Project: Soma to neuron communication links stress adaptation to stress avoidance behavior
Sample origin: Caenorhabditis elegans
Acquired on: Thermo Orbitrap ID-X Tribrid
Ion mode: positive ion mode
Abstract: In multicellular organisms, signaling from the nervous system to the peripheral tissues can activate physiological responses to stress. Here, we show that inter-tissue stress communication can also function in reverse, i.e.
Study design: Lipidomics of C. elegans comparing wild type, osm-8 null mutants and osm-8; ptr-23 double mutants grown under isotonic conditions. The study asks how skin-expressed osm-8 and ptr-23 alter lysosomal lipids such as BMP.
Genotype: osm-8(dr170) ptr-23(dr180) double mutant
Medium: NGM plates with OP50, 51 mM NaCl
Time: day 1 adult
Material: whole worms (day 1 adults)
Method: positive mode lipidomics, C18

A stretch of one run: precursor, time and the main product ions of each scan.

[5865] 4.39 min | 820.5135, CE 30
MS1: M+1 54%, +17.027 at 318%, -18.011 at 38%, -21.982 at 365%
637.4423	6
185.0765	6
184.0732	100
86.0965	4

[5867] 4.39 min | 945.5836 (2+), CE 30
1592.9753	18
1309.7870	12
945.5854	100
839.0256	15
738.4775	14
696.9398	13
555.3464	14
499.3011	12
298.2020	27
285.1811	14
216.1230	60
202.1083	12
184.0737	15
166.1594	15

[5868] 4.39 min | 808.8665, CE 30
625.4449	9
367.2589	4
285.1826	4
284.1860	4
202.1078	7
185.0762	6
184.1704	3
184.0730	100
140.1445	4
123.1167	6
86.0962	4

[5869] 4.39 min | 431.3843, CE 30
357.2990	39
347.1192	34
88.1118	100
59.0606	57

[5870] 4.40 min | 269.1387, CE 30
165.0907	100
137.1322	76
119.7385	67
111.0433	66
110.5623	81
73.2756	84
58.5372	61
50.8787	66

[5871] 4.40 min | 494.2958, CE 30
283.2617	100
222.7164	65
166.9482	80

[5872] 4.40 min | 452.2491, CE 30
415.1234	31
389.1497	33
253.9943	29
239.1504	77
184.0739	33
133.0849	66
89.0596	100
67.9938	29

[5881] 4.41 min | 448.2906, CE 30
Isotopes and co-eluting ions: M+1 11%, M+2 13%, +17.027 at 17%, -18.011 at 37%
349.8761	17
113.0607	17
97.0644	18
88.1121	100

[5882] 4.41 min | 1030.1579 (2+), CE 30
1592.9637	11
1031.6627	14
1030.1595	100
923.6069	12
923.1007	14
880.0665	13
782.0118	14
302.1948	13
298.2019	12
285.1810	17
216.1228	46
202.1084	20
184.1692	54
166.1594	22

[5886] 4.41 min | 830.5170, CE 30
184.0732	100

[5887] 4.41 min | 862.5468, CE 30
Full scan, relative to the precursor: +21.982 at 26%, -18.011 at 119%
679.4371	6
186.0783	4
185.0765	12
184.0732	100

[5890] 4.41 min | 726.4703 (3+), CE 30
1151.7389	8
1002.1442	8
1001.6402	12
869.5544	7
868.5530	7
729.4843	42
729.1492	58
728.8157	56
728.4792	13
617.9081	7
517.3569	8
476.3170	13
202.1079	9
184.0732	100

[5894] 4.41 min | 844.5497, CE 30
185.0766	6
184.0732	100

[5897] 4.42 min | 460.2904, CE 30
329.8266	32
119.0854	100
88.1120	58
74.0963	33
70.1025	32

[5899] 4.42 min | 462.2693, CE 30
458.8448	44
242.7955	44
102.1282	60
88.1121	100
56.9822	49

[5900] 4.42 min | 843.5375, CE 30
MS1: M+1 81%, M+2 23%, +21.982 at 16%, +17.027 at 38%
185.0766	9
184.0731	100

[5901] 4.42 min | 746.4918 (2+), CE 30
485.2737	5
284.1862	5
244.4034	5
210.8674	5
202.1071	7
187.2466	5
184.0732	100
166.1577	6

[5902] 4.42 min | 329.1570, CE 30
329.1543	100
307.2016	71
220.2041	71
81.9303	77

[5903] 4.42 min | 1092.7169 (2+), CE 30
2003.2998	40
2002.2722	65
2001.2397	34
1719.0967	44
1718.0629	43
901.5817	41
901.0710	34
750.5323	42
668.4448	42
485.2846	33
467.3480	40
385.2681	100
202.1064	66
166.1589	59

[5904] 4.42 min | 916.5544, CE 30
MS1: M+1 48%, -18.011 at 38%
184.0732	100

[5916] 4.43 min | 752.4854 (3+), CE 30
752.4861	19
184.0733	100

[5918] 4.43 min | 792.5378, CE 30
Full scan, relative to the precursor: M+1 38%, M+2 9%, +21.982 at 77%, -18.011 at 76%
184.0732	100
86.0965	3

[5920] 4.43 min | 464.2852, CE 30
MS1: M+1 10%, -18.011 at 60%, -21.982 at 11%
408.5114	100
270.2686	87
239.6521	79
52.9268	80

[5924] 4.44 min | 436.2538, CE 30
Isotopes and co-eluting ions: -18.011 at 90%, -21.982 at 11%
149.1620	78
149.0223	100
99.0439	80
79.5844	68
57.4692	78
56.2935	77
54.7926	74

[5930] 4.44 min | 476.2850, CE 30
217.1255	51
184.0723	46
113.0591	46
102.1279	70
96.9286	49
88.1120	100
74.0964	48
65.0189	47

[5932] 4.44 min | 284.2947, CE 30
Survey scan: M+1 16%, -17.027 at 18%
284.2946	100
102.2119	10
83.9873	10
77.7946	9
74.4040	9

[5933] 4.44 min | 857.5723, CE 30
185.0764	8
184.0731	100

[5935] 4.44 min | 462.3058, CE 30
324.9365	56
130.1576	47
95.0158	47
88.1121	100

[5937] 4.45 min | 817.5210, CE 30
185.0767	10
184.0731	100
86.0963	4

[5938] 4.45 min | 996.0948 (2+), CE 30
996.0894	100
889.0435	15
888.5309	21
746.9391	16
643.3423	16
485.2852	19
442.2460	14
360.1656	40
298.2011	27
285.1831	43
216.1229	46
202.1075	36
166.1592	30
159.0653	13

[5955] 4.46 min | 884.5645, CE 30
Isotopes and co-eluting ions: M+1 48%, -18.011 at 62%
884.5662	4
838.5214	8
184.0732	100

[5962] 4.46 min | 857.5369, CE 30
185.0766	8
184.0731	100

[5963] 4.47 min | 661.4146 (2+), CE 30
1194.9808	23
911.8590	25
826.6049	23
661.4232	44
521.1151	22
520.4056	42
184.0734	100

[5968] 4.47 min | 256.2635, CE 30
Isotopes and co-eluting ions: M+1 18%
256.2633	100
232.3513	8
211.5158	9
100.1233	8
95.9801	9
95.8208	8
54.4625	9

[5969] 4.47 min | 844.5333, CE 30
185.0767	6
184.0732	100

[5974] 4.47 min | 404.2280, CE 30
201.5194	38
192.8271	37
88.1119	100
52.5836	35
50.6289	37

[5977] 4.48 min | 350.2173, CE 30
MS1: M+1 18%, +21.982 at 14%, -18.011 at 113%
278.5830	97
182.9804	92
120.8301	88
103.4586	100
51.4431	85

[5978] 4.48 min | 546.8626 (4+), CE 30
718.4631	21
717.9619	35
668.4347	19
668.1036	25
667.7630	34
585.3772	21
546.8663	100
485.2877	34
412.6106	15
412.2728	30
335.2303	17
334.7288	51
284.6840	15
202.1079	44

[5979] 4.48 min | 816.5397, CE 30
184.0731	100
86.0961	4

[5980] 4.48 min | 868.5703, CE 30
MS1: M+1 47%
868.5593	5
185.0766	4
184.0732	100

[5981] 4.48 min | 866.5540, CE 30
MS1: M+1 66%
866.5486	5
683.4672	7
184.0732	100

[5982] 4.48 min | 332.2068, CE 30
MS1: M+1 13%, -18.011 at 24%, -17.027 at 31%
291.3671	100
266.8307	100
169.0851	92

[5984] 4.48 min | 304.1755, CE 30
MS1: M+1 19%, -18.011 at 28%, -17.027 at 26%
214.2730	94
193.0071	83
131.2221	94
69.8553	90
64.0339	93
53.3284	100
51.4391	95

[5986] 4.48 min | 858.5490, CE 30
675.4600	4
587.3715	4
185.0770	3
184.0731	100
124.9997	3

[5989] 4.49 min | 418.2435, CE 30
258.2160	37
159.0260	34
88.1123	100
58.9414	28
57.0775	28

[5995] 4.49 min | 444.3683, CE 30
139.8682	31
106.1212	38
102.1275	52
88.1119	90
59.0603	100

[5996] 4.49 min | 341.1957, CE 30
139.1107	100
113.8498	76
89.0450	73
52.9192	79

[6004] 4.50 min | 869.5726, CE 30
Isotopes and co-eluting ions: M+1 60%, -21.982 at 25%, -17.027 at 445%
869.5685	3
185.0766	6
184.0731	100

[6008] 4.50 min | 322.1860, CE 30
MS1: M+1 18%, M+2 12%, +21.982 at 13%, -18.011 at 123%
232.5326	99
204.2635	100
109.1768	77
94.0669	93
93.9022	91
84.6082	84
55.2764	86

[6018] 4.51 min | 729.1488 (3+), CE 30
1151.7247	11
1001.6406	18
1001.1422	11
868.5480	12
729.1490	100
628.7504	12
628.4247	11
618.4089	11
485.2848	11
476.3178	17
375.7664	12
202.1078	16
184.1695	12
184.0731	64

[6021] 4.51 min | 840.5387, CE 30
657.4489	7
185.0764	4
184.0731	100

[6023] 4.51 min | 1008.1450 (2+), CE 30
1833.1183	13
1719.0961	12
1008.1457	100
901.0831	11
759.4974	11
499.2991	16
385.2690	17
367.2591	12
298.2014	20
285.1812	17
284.1865	11
216.1228	52
202.1071	21
166.1585	21

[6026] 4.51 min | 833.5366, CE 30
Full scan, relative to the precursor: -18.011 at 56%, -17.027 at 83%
185.0765	7
184.0731	100

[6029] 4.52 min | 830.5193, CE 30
185.0767	5
184.0732	100
144.1014	5

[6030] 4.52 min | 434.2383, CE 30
332.8216	58
230.0558	56
137.0470	65
101.0593	54
93.1306	52
88.1120	100
74.0963	66

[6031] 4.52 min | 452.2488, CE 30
330.7087	42
316.3939	37
239.1488	100
133.0862	94
123.1167	48
120.0571	44
99.0441	52
89.0596	88
61.9863	43

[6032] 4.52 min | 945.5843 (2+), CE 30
1374.5206	25
945.5771	100
571.3021	26
328.2630	28
301.7478	21
298.2012	39
216.1240	65
202.1074	22
184.0737	88
173.6990	20
166.1592	35
162.6678	21
154.2910	21

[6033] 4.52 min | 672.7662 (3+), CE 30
917.0704	15
868.5604	14
672.7652	100
601.3967	17
585.3733	13
533.3355	15
531.4061	14
485.2864	23
476.3188	13
375.7675	14
284.1866	15
216.1226	42
202.1071	30
184.0731	20

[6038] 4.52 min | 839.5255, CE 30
839.5374	3
186.0783	5
185.0764	11
184.0731	100

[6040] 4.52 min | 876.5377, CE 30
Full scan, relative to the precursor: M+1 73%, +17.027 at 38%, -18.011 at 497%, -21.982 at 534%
817.4619	5
693.4703	13
185.0768	5
184.0731	100

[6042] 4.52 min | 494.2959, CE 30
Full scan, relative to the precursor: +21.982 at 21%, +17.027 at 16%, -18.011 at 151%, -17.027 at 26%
489.5026	100
269.8373	82
82.2988	88
77.4163	88
72.3586	87
53.9282	82

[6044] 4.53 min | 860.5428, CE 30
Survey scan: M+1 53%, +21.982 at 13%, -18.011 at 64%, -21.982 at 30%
184.0733	100

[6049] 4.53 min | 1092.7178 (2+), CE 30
2002.2711	15
1718.0917	10
1092.7279	100
942.6271	19
942.1251	13
901.5844	11
901.0863	11
759.9955	9
467.3482	15
385.2682	24
285.1809	12
202.1073	16
184.1695	35
166.1590	17

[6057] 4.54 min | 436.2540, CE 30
299.1654	36
167.0341	41
149.0235	100
113.0599	41
110.1215	31

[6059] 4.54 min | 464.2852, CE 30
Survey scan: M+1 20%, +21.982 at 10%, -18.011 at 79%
129.0380	73
101.2991	76
88.1117	100
70.3447	81

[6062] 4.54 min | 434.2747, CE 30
353.1205	75
88.1123	100
55.0659	73
55.0606	79

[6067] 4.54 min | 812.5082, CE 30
184.0732	100
86.0962	3

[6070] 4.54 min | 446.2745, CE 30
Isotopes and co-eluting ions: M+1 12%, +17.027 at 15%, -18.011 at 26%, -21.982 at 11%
185.9632	32
183.9846	38
180.8336	34
123.0789	39
101.0593	34
88.1120	100
88.0093	35
59.0604	62

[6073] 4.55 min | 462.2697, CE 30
303.1119	38
179.9233	39
144.9044	42
102.1276	76
95.8727	37
88.1120	100

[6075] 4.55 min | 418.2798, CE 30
394.1138	49
255.0893	42
154.8451	35
88.1122	100
76.0399	46
61.0541	39
59.0603	61

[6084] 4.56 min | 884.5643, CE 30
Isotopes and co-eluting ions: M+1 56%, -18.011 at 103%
884.5628	3
807.3301	4
767.2903	5
689.2444	4
649.2147	3
184.0731	100
119.0851	11

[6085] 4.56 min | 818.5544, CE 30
184.0732	100
86.0963	4

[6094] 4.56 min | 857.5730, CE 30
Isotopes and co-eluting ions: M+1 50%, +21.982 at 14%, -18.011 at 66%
185.0767	9
184.0732	100

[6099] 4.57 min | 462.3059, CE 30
165.9288	56
102.1277	76
100.9047	45
97.0646	95
88.1119	76
59.0604	100

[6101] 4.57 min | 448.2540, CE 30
184.0754	27
101.8555	26
88.1120	100
83.9153	27

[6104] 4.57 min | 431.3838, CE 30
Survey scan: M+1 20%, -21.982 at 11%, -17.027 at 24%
273.7561	38
215.9957	43
153.9171	32
137.1331	41
88.1121	100
59.0603	95

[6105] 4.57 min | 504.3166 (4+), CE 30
1325.3468	51
1162.8627	49
973.0953	47
451.0463	58
430.1217	41
334.7281	78
216.1232	100
203.9784	41
202.1077	88
169.0868	59

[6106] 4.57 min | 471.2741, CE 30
335.1715	73
306.3756	69
146.1702	74
88.1119	100

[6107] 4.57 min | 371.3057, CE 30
371.3061	100
190.1933	26
119.0468	28
88.1123	48
59.0603	38
57.0699	89

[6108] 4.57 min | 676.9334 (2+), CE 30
1152.7347	15
1151.7267	26
1133.7139	7
868.5586	7
768.4598	7
676.9308	7
659.4476	69
658.9454	100
517.3669	8
476.3177	7
367.2589	11
202.1079	10
184.0734	28
166.1580	20

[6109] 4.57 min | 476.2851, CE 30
281.1857	62
175.7831	68
88.1123	100
85.8964	61

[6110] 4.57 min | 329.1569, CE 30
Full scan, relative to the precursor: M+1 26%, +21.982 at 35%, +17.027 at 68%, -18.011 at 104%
329.1592	91
255.1224	100
156.1130	79
150.3893	73
127.6488	73
61.2727	84
60.8804	73
60.8288	81

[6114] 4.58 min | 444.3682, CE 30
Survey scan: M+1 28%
376.4156	49
157.0495	72
102.1267	51
88.1119	94
69.0819	64
59.0605	100

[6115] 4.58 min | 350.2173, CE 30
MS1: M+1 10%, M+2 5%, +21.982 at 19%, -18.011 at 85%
297.0785	43
151.1312	44
151.0977	49
97.0646	100
90.1234	48
65.9390	47

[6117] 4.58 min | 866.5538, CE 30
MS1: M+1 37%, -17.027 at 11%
866.5582	6
807.4619	4
683.4658	11
184.0731	100
125.0002	3

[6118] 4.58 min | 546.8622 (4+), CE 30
717.9609	21
668.4316	19
668.0990	21
585.3781	21
546.8620	100
507.0034	24
506.6673	24
476.3170	22
412.2743	18
335.2297	21
334.7260	43
284.6838	23
284.1858	18
202.1070	34

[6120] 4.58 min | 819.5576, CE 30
185.0765	10
184.0731	100
86.0962	3

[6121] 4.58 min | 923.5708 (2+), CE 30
1548.9390	26
923.5712	100
816.5110	21
674.9175	17
581.3818	16
499.3046	20
485.2888	16
391.7441	24
298.2013	38
285.1813	16
216.1229	100
202.1068	23
184.0729	16
166.1590	20

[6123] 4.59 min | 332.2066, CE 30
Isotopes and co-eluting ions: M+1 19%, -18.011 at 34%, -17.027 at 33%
270.9185	46
183.1084	42
169.0850	100
121.0467	42
120.8528	41
88.1123	64
53.0593	40

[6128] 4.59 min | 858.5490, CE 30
675.4600	3
184.0732	100

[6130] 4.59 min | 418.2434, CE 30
362.1881	100
306.1255	33
213.1043	37
147.8949	31
123.0809	39
102.1274	31
97.0647	33
88.1119	88
84.0101	37
59.0604	38
56.8997	34
